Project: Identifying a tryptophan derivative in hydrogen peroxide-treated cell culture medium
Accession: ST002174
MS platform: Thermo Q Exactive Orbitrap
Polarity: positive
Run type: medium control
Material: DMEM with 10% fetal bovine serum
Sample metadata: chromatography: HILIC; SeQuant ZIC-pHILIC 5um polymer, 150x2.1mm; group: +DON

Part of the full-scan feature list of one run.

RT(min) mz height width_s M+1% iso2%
3.36 212.1638 2.5e5 7 - -
3.36 245.1852 1.7e5 10 - -
3.36 179.0634 1.2e5 18 - -
3.36 128.1071 1.2e5 10 - -
3.36 248.1272 7.0e4 10 - -
3.36 114.0552 6.5e4 10 - -
3.36 256.7056 5.9e4 21 - -
3.36 238.0346 4.1e4 16 - -
3.39 262.1640 2.7e5 8 - -
3.39 165.0309 2.7e5 9 - -
3.39 156.1017 1.8e5 8 - -
3.39 327.2003 1.6e5 10 - -
3.39 197.1168 1.5e5 12 - -
3.39 185.1168 1.3e5 13 - -
3.39 215.1274 1.3e5 12 - -
3.39 182.0575 1.2e5 7 - -
3.39 174.1485 1.1e5 13 - -
3.39 220.1326 8.6e4 24 - -
3.39 315.2633 8.4e4 6 - -
3.39 190.1433 8.3e4 9 - -
3.39 111.1171 7.8e4 6 - -
3.39 211.1225 6.8e4 15 - -
3.39 232.1538 5.5e4 13 - -
3.39 107.0858 4.9e4 17 - -
3.39 72.0450 4.3e4 20 - -
3.39 206.0572 3.5e4 6 - -
3.39 383.7329 3.4e4 9 - -
3.39 197.0026 2.8e4 7 - -
3.41 276.1221 2.8e5 6 - -
3.41 180.0808 2.6e5 5 - -
3.41 279.1485 2.3e5 5 - -
3.41 231.1697 2.2e5 6 - -
3.41 116.0708 2.0e5 9 - -
3.41 167.1065 2.0e5 15 - -
3.41 184.0601 1.9e5 6 - -
3.41 201.1117 1.9e5 8 - -
3.41 229.1541 1.9e5 8 - -
3.41 111.0919 1.8e5 9 - -
3.41 282.1710 1.7e5 6 - -
3.41 251.1480 1.5e5 6 - -
3.41 212.1387 1.5e5 8 - -
3.41 230.1492 1.4e5 6 - -
3.41 109.1015 1.4e5 39 - -
3.41 528.1785 1.3e5 5 - -
3.41 208.0962 1.2e5 8 - -
3.41 326.1968 1.0e5 6 - -
3.41 199.0958 1.0e5 11 - -
3.41 219.0758 1.0e5 8 - -
3.41 229.0854 9.9e4 15 - -
3.41 271.1756 9.7e4 8 - -
3.41 236.1487 9.5e4 11 - -
3.41 282.1899 9.1e4 6 - -
3.41 227.1272 9.1e4 24 - -
3.41 340.1955 8.8e4 6 - -
3.41 155.1064 8.7e4 20 - -
3.41 233.1375 8.6e4 8 - -
3.41 257.1484 8.6e4 8 - -
3.41 234.1329 8.5e4 8 - -
3.41 161.1282 8.3e4 6 - -
3.41 219.1224 8.2e4 6 - -
3.41 244.1535 8.2e4 6 - -
3.41 202.0854 8.2e4 6 - -
3.41 323.1688 8.1e4 6 - -
3.41 176.0914 8.1e4 6 - -
3.41 165.0907 8.1e4 9 - -
3.41 202.1433 7.7e4 12 - -
3.41 245.1374 7.1e4 8 - -
3.41 221.1372 7.1e4 8 - -
3.41 137.0960 7.0e4 6 - -
3.41 281.0943 6.9e4 6 - -
3.41 199.1322 6.8e4 9 - -
3.41 158.1174 6.7e4 16 - -
3.41 135.1168 6.7e4 44 - -
3.41 171.1013 6.4e4 8 - -
3.41 179.1063 6.3e4 9 - -
3.41 260.1482 6.3e4 10 - -
3.41 243.1220 6.3e4 9 - -
3.41 228.1585 6.3e4 6 - -
3.41 213.1114 6.2e4 9 - -
3.41 281.1741 6.2e4 6 - -
3.41 270.1536 6.2e4 6 - -
3.41 246.1328 6.1e4 8 - -
3.41 216.1224 5.7e4 12 - -
3.41 153.0907 5.6e4 16 - -
3.41 266.1594 5.5e4 6 - -
3.41 141.0909 5.5e4 20 - -
3.41 280.1746 5.4e4 16 - -
3.41 185.1281 5.4e4 8 - -
3.41 173.1169 5.2e4 6 - -
3.41 196.0962 5.2e4 16 - -
3.41 213.1228 5.1e4 21 - -
3.41 230.1380 5.1e4 6 - -
3.41 201.1593 5.0e4 18 - -
3.41 200.1275 5.0e4 11 - -
3.41 225.1116 4.8e4 10 - -
3.41 390.2265 4.6e4 6 - -
3.41 125.0962 4.6e4 13 - -
3.41 195.1013 4.6e4 13 - -
3.41 171.1378 4.6e4 10 - -
3.41 149.0959 4.4e4 15 - -
